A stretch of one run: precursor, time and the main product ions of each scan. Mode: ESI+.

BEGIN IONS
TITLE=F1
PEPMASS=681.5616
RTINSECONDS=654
123.0797 3
133.0992 4
199.1689 3
217.1932 2
263.1598 2
284.2646 6
337.1044 10
338.1042 4
365.1335 32
366.1364 8
369.2411 2
399.2103 6
401.2233 2
551.6959 2
678.4905 2
678.5260 3
679.5396 10
681.5612 100
END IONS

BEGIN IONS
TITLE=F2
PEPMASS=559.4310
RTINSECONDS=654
261.1429 12
275.1617 100
276.1631 9
301.1725 4
303.1888 9
304.1928 4
557.4135 6
END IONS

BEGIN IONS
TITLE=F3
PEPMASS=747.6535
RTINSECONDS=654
133.0873 3
262.2505 4
263.2469 4
309.2778 100
310.2814 18
311.2908 11
745.4988 3
745.5476 4
END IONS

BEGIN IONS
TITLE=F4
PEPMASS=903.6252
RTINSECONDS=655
117.0927 36
175.1326 31
186.1221 41
215.1432 44
233.1770 29
291.2150 25
447.2910 25
679.4538 23
764.5547 25
853.5889 26
899.6317 30
900.1385 72
900.6537 97
901.1489 50
901.6136 38
901.6360 43
901.6777 41
903.6248 100
END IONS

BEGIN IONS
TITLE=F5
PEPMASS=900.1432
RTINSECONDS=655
117.0905 72
157.1227 59
175.1311 90
215.1510 27
233.1733 96
244.1638 37
273.1857 30
291.2175 29
302.2047 29
331.2263 33
389.2481 26
407.2946 30
505.3313 32
764.5593 29
795.5461 27
897.6684 60
898.1724 26
900.1442 100
END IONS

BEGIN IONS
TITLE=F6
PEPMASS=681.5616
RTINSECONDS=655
83.0462 2
268.3069 2
283.2619 5
284.2618 5
337.1062 10
338.1038 3
363.2502 2
365.1331 17
366.1333 7
399.2158 4
401.2299 2
643.4358 3
644.4257 2
677.5204 2
678.5978 3
679.4883 3
679.5385 9
681.5630 100
END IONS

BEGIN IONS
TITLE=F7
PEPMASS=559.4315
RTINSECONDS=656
261.1402 7
275.1607 100
276.1636 25
497.4036 6
559.4331 12
END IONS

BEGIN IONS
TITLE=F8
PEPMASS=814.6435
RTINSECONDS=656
117.0909 11
157.1239 8
175.1302 21
233.1742 11
283.2647 9
284.2641 14
285.2695 12
309.2750 20
602.4837 12
603.4989 8
634.5705 25
635.5834 11
652.5830 30
679.4598 8
811.5511 14
811.6257 47
812.6234 31
814.6356 100
END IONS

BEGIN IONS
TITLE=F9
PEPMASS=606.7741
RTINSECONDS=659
115.0741 24
117.0898 55
175.1304 33
186.1186 25
227.1956 18
233.1759 38
319.1852 40
389.2491 32
438.2921 43
438.7893 21
445.2769 22
447.2928 100
505.3314 52
561.3511 21
563.3728 40
564.3799 22
603.4508 62
604.4595 74
END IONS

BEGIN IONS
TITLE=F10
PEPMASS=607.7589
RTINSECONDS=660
115.0743 19
117.0914 100
175.1318 47
211.0949 20
233.1746 56
244.1649 19
313.1955 19
371.2319 20
387.2354 24
389.2490 43
390.2581 20
409.2615 19
447.2910 83
503.3198 25
505.3333 59
563.3801 41
564.3757 22
605.4515 26
END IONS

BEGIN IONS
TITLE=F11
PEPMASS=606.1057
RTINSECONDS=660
108.0853 19
117.0902 68
157.1220 20
175.1320 31
185.1161 18
186.1208 25
233.1726 48
291.2126 17
319.1886 87
389.2573 36
409.2611 20
447.2911 57
467.3154 19
503.3120 19
505.3323 55
563.3757 45
603.4566 100
604.4658 36
END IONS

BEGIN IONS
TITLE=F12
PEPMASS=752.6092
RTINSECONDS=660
112.0850 3
146.9794 4
227.2016 10
228.2038 3
309.2760 3
311.2951 9
312.2967 6
329.6660 4
345.2054 3
430.3367 3
465.3352 7
471.3072 4
550.4902 3
571.4692 7
695.4563 4
749.6074 5
750.5706 5
752.6071 100
END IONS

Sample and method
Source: Homo sapiens
MS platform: maXis
Study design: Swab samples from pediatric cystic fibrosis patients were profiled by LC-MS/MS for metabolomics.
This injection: method: maXis LC-MS/MS; clinical group: pediatric cystic fibrosis
Project: Pediatric CF samples
